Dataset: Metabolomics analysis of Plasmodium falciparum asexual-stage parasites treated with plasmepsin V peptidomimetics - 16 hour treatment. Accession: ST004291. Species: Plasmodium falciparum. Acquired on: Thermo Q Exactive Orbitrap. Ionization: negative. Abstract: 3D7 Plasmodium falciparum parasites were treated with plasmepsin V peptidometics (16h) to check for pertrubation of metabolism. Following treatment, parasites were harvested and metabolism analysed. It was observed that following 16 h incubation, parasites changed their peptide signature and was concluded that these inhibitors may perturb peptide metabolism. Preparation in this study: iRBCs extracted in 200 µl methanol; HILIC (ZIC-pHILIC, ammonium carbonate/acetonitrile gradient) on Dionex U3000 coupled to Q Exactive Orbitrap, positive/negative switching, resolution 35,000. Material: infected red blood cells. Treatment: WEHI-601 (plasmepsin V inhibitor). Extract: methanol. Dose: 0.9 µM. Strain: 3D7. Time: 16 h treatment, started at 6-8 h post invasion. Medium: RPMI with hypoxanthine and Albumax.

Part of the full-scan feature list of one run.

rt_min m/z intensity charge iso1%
14.20 215.016 7.1e5 - -
14.20 272.089 6.8e5 1 8
14.20 417.965 5.2e5 - -
14.20 367.105 4.5e5 - -
14.22 344.032 2.4e6 1 13
14.22 152.535 9.4e5 2 14
14.24 130.062 3.7e6 1 5
14.24 88.040 1.5e6 - -
14.24 168.036 3.6e5 - -
14.25 203.995 5.1e5 - -
14.27 90.936 4.7e5 - -
14.30 134.926 7.1e5 - -
14.30 188.056 4.4e5 - -
14.33 168.043 3.9e5 - -
14.39 244.059 2.3e6 1 7
14.39 182.059 8.8e5 1 5
14.41 118.051 1.2e6 1 5
14.45 298.114 1.4e6 1 14
14.52 154.062 4.3e6 - -
14.53 334.126 1.0e6 1 16
14.55 531.255 4.0e5 1 25
14.57 247.094 7.8e5 1 11
14.60 321.914 6.2e5 - -
14.61 239.968 8.9e5 1 6
14.63 326.109 8.4e5 1 14
14.63 331.055 7.0e5 1 11
14.63 369.011 4.1e5 1 17
14.64 146.046 4.0e7 1 6
14.64 184.002 6.3e6 1 6
14.64 128.035 2.4e6 1 5
14.64 102.056 5.5e5 - -
14.66 364.065 1.1e6 1 14
14.66 283.958 4.4e5 - -
14.68 146.058 4.2e5 - -
14.69 89.024 1.5e6 - -
14.69 359.119 9.8e5 1 16
14.69 119.035 7.8e5 - -
14.69 739.499 5.2e5 - -
14.69 367.105 4.1e5 - -
14.71 113.024 1.1e6 1 7
